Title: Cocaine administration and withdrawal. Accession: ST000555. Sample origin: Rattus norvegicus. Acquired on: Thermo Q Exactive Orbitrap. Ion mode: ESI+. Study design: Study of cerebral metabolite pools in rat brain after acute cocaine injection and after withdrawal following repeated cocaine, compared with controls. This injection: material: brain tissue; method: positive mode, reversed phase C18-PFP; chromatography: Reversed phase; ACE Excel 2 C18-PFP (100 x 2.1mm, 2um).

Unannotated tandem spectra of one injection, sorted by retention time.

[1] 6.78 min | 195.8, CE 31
163.9; 999
177.1; 30
178.0; 26
181.8; 21

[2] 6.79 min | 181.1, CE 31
132.4; 30
133.1; 443
134.1; 809
135.1; 252
149.0; 999
151.0; 24
152.0; 61
153.1; 24
161.0; 22
162.1; 76
163.1; 184
164.2; 27

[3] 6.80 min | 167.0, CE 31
81.1; 26
93.2; 34
95.1; 33
97.1; 42
105.1; 114
107.1; 144
109.2; 65
111.2; 44
120.1; 597
121.1; 666
122.3; 58
123.1; 211
124.2; 72
125.1; 125
131.2; 28
132.1; 52
133.0; 31
134.1; 99
135.0; 939
136.1; 94
137.1; 33
138.2; 195
139.1; 357
140.1; 36
148.2; 174
149.1; 999
150.1; 99
152.9; 42

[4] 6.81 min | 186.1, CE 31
77.1; 63
95.1; 81
100.0; 30
104.1; 86
109.2; 24
110.1; 324
111.2; 50
120.0; 130
123.1; 155
125.0; 35
126.2; 35
138.2; 21
139.1; 122
140.2; 45
141.1; 35
142.9; 207
149.0; 49
150.4; 23
151.1; 71
153.1; 39
154.0; 31
157.1; 99
158.1; 29
167.0; 603
168.3; 317
169.1; 579
170.0; 999

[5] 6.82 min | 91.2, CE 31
63.1; 34
72.2; 21
73.1; 999
79.2; 33

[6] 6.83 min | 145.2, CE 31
85.1; 218
98.3; 36
99.1; 289
102.0; 71
103.1; 31
126.2; 39
127.1; 999
128.0; 24

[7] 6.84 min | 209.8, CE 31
139.1; 57
163.1; 83
164.0; 65
167.1; 42
177.9; 999
180.0; 27
191.2; 29
192.1; 26

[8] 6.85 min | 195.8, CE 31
149.0; 24
163.9; 999
177.1; 60
178.0; 61
181.6; 22

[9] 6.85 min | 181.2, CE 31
132.1; 27
133.1; 542
134.1; 999
135.1; 349
136.2; 37
149.0; 926
152.1; 41
153.1; 39
161.4; 23
162.3; 71
163.1; 142
164.1; 49

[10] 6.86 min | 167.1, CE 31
81.0; 25
93.1; 20
95.2; 51
105.2; 69
107.2; 144
109.1; 83
111.2; 58
115.9; 27
120.1; 473
121.1; 673
122.1; 44
123.1; 166
124.2; 55
125.1; 116
126.2; 24
130.2; 22
131.2; 32
132.1; 32
134.1; 46
135.1; 523
136.1; 32
137.1; 23
138.1; 152
139.2; 420
140.1; 41
148.1; 135
149.0; 999
150.1; 219

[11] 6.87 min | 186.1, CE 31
77.1; 67
95.0; 102
100.1; 24
104.1; 108
110.1; 337
111.1; 43
120.0; 154
123.2; 169
125.2; 30
126.1; 35
138.2; 34
139.1; 137
140.2; 49
141.0; 22
142.1; 27
143.0; 165
149.2; 35
151.1; 95
153.0; 43
154.0; 24
157.1; 97
158.1; 37
167.1; 559
168.2; 296
169.1; 783
170.0; 999

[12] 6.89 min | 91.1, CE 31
63.1; 21
72.2; 50
73.1; 999
75.1; 22

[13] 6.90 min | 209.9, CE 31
139.1; 57
163.0; 102
164.1; 77
167.1; 70
178.0; 999
180.0; 27
182.0; 26
191.1; 37
192.0; 47

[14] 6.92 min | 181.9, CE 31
133.1; 459
134.1; 999
135.1; 428
136.1; 63
149.0; 162
150.1; 29
153.1; 24
154.1; 35
162.0; 35
163.1; 96
164.0; 239
165.0; 21

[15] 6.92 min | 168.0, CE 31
105.1; 37
107.2; 79
109.1; 34
111.1; 32
121.1; 217
122.2; 116
123.1; 101
124.2; 49
125.2; 80
126.1; 32
131.2; 20
132.2; 26
135.1; 84
136.1; 32
138.2; 27
139.1; 194
140.2; 162
141.2; 20
149.3; 535
150.0; 999
151.2; 161

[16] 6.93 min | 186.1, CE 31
77.1; 69
95.1; 92
100.2; 21
104.1; 108
110.1; 322
111.1; 38
120.0; 134
123.1; 153
125.1; 27
126.1; 37
138.3; 26
139.1; 122
140.1; 52
141.1; 26
142.9; 186
149.2; 46
150.3; 32
151.2; 102
153.1; 34
157.2; 99
158.2; 35
167.1; 601
168.2; 267
169.0; 635
170.0; 999

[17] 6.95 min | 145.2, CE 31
85.1; 227
98.2; 28
99.1; 268
102.0; 74
103.1; 35
117.1; 22
127.1; 999

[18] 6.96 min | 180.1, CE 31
105.2; 60
109.2; 20
119.1; 24
120.3; 24
123.1; 33
132.1; 113
133.1; 999
134.1; 862
135.1; 250
137.0; 41
138.1; 28
145.0; 37
146.3; 25
147.0; 162
148.0; 72
148.9; 28
150.1; 78
151.0; 943
152.0; 225
153.2; 23
161.2; 258
162.0; 649
163.1; 972
164.2; 28
165.1; 28

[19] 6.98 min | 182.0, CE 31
133.2; 492
134.1; 999
135.1; 424
136.2; 63
149.0; 68
153.1; 28
154.1; 31
162.1; 36
163.2; 148
164.0; 353
165.1; 29

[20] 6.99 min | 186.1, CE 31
74.1; 20
77.1; 75
95.0; 98
100.1; 22
104.1; 97
110.1; 274
111.1; 34
120.0; 157
123.3; 143
125.1; 39
126.2; 25
138.2; 22
139.1; 106
140.1; 46
141.2; 42
142.9; 208
149.1; 49
151.1; 75
153.1; 22
157.1; 87
158.2; 33
167.1; 452
168.3; 256
169.1; 552
170.0; 999

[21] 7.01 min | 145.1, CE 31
85.1; 226
98.2; 32
99.1; 271
102.0; 100
103.1; 34
126.0; 38
127.0; 999

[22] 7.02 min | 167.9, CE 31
81.2; 23
95.2; 33
97.2; 24
105.1; 45
107.0; 79
109.2; 30
111.1; 34
120.2; 20
121.2; 228
122.1; 78
123.2; 115
125.1; 71
126.1; 50
135.0; 21
139.1; 170
140.2; 120
149.0; 415
149.9; 999
151.1; 122

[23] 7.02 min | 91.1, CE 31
73.1; 999

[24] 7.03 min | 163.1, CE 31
89.1; 290
101.1; 73
105.1; 44
107.1; 999
117.1; 166
118.0; 85
119.1; 144
121.1; 47
127.0; 39
131.2; 42
132.0; 294
133.2; 29
134.0; 189
135.1; 93
136.0; 61
144.2; 56
145.1; 273
146.0; 578
147.1; 60
149.1; 23

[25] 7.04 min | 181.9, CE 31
123.2; 22
133.1; 464
134.1; 999
135.1; 372
136.2; 57
149.2; 36
153.1; 25
154.1; 34
161.0; 29
162.0; 29
163.3; 182
164.0; 459

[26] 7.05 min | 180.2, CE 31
105.1; 21
121.1; 21
123.1; 29
132.4; 93
133.1; 696
134.2; 999
135.2; 250
137.2; 35
139.2; 22
145.0; 30
147.0; 21
148.0; 27
151.0; 353
152.0; 110
153.0; 26
161.2; 144
162.0; 639
163.1; 919

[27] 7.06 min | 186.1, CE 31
77.1; 60
95.1; 94
100.2; 27
104.1; 97
110.2; 248
111.1; 31
120.0; 106
123.2; 128
125.2; 20
126.2; 29
139.1; 89
140.2; 31
142.9; 184
149.0; 37
151.2; 80
153.1; 25
157.2; 61
158.1; 27
167.1; 444
168.2; 225
169.0; 463
170.0; 999

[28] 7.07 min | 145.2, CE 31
85.1; 227
99.1; 269
102.0; 116
103.2; 30
127.0; 999

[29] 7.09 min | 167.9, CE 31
95.0; 35
105.1; 64
107.2; 92
109.1; 35
111.2; 31
121.1; 337
122.2; 116
123.1; 117
124.1; 22
125.2; 97
126.1; 58
135.1; 37
139.0; 249
140.2; 137
149.1; 515
150.0; 999
151.1; 174

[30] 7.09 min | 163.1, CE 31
89.2; 283
100.5; 31
101.2; 51
103.1; 20
107.1; 999
116.1; 26
117.0; 138
118.0; 34
119.0; 107
121.1; 42
127.2; 29
131.1; 25
132.0; 148
134.0; 82
135.1; 68
136.1; 36
144.0; 136
145.1; 268
146.1; 257
147.0; 52

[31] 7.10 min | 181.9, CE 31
133.1; 473
134.1; 999
135.1; 433
136.1; 67
153.1; 37
154.1; 29
162.1; 41
163.3; 178
164.0; 453
165.1; 24

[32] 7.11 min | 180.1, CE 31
105.1; 47
121.2; 22
123.2; 41
132.2; 110
133.1; 884
134.1; 804
135.1; 203
137.1; 50
145.0; 37
146.9; 59
148.0; 41
149.1; 24
150.2; 53
151.0; 695
152.2; 213
153.2; 30
161.2; 275
162.0; 808
163.1; 999

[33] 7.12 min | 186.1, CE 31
77.2; 66
95.0; 95
100.2; 24
104.1; 92
110.1; 254
111.2; 32
120.1; 125
123.2; 135
125.2; 31
126.1; 22
138.1; 25
139.1; 90
140.2; 42
143.0; 192
146.1; 22
149.2; 49
151.2; 86
153.1; 29
157.0; 65
158.1; 21
167.1; 476
168.2; 205
169.0; 601
170.0; 999

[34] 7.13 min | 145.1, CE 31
85.1; 254
86.2; 26
98.2; 44
99.1; 279
102.1; 135
103.1; 45
115.1; 21
117.1; 24
126.0; 51
127.1; 999
128.1; 20

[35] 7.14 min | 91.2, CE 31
72.3; 21
73.1; 999

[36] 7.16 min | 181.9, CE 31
133.1; 441
134.1; 999
135.1; 427
136.2; 58
153.1; 28
154.1; 40
162.0; 30
163.2; 125
163.9; 663
165.0; 20

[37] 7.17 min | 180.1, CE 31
105.1; 40
119.1; 20
121.1; 27
123.2; 34
132.3; 106
133.2; 800
134.1; 806
135.1; 209
137.0; 44
144.4; 30
145.2; 54
147.0; 67
148.1; 38
150.4; 54
151.0; 652
152.2; 165
153.2; 22
161.1; 195
162.0; 838
163.1; 999
165.2; 34

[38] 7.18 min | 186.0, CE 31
77.1; 65
95.0; 104
100.1; 22
104.1; 100
110.1; 287
111.2; 36
120.1; 136
123.1; 108
125.3; 26
138.1; 25
139.1; 114
140.2; 31
142.9; 181
149.1; 37
151.0; 109
153.0; 26
157.0; 85
158.2; 30
167.1; 504
168.2; 254
169.1; 584
170.0; 999

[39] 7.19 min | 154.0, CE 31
93.1; 44
95.1; 89
97.2; 24
107.2; 94
108.1; 27
109.2; 105
111.2; 31
121.1; 91
125.1; 70
126.1; 22
135.1; 322
136.0; 999
137.1; 23

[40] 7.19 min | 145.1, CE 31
85.1; 277
98.3; 38
99.1; 260
102.0; 133
103.1; 44
117.1; 24
127.0; 999

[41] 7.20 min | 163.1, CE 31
89.1; 279
101.0; 86
107.1; 999
117.1; 119
118.0; 29
119.1; 97
121.1; 37
127.0; 26
132.1; 74
134.0; 54
135.0; 59
135.9; 46
144.0; 108
145.1; 256
146.0; 414
147.1; 51

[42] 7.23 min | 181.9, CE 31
133.1; 460
134.1; 999
135.1; 422
136.1; 60
140.2; 24
153.0; 30
154.1; 29
161.2; 25
162.1; 29
163.3; 174
163.9; 621
165.1; 25

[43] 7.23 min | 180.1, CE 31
105.2; 46
120.2; 26
121.2; 22
123.1; 44
132.2; 64
133.1; 690
134.2; 794
135.2; 206
137.2; 30
145.0; 27
147.0; 31
148.0; 23
151.0; 483
152.1; 154
153.2; 31
161.2; 223
162.0; 643
163.1; 999

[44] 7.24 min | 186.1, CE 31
77.1; 57
95.1; 94
97.1; 26
100.1; 23
104.2; 77
109.3; 22
110.1; 210
111.1; 39
120.0; 128
123.1; 130
125.1; 21
126.1; 23
138.2; 25
139.1; 110
140.1; 34
142.4; 57
143.1; 145
146.0; 21
149.2; 37
150.6; 36
151.2; 67
152.9; 23
157.1; 57
158.1; 24
167.1; 415
168.2; 246
169.1; 599
170.0; 999

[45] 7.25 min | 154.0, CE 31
93.2; 45
95.2; 60
107.1; 91
108.1; 23
109.1; 98
111.1; 20
121.2; 88
125.1; 71
126.2; 30
135.1; 270
136.0; 999
137.1; 28

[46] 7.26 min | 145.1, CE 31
85.1; 314
86.2; 26
98.1; 38
99.2; 280
101.2; 24
102.0; 151
103.1; 52
109.2; 21
115.2; 21
117.1; 32
126.2; 62
127.1; 999

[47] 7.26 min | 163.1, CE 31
89.2; 289
101.1; 51
107.1; 999
117.1; 143
118.0; 23
119.0; 105
121.1; 36
127.0; 25
132.0; 69
134.0; 43
135.0; 66
136.0; 67
144.1; 136
145.1; 252
146.0; 513
147.1; 50

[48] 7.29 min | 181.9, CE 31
133.1; 471
134.1; 999
135.1; 446
136.1; 61
153.1; 31
154.2; 35
161.0; 23
162.0; 29
163.3; 185
164.0; 609

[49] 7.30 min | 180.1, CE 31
105.1; 41
109.2; 26
119.2; 23
121.2; 21
123.1; 30
132.4; 90
133.1; 768
134.1; 949
135.1; 243
137.0; 38
138.1; 23
145.0; 32
148.1; 21
149.2; 23
151.0; 423
152.1; 151
153.1; 24
161.2; 264
162.0; 635
163.1; 999

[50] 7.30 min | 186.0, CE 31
77.1; 65
95.1; 89
97.0; 23
104.0; 112
110.1; 205
111.2; 36
120.1; 110
123.1; 117
125.1; 27
126.1; 22
138.3; 25
139.2; 94
140.2; 27
142.9; 180
149.1; 28
151.2; 49
157.2; 79
158.1; 25
167.1; 440
168.2; 186
169.1; 494
170.0; 999

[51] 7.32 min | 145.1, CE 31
85.1; 322
86.1; 21
98.2; 35
99.1; 250
102.0; 128
103.1; 41
117.1; 27
126.0; 46
127.0; 999
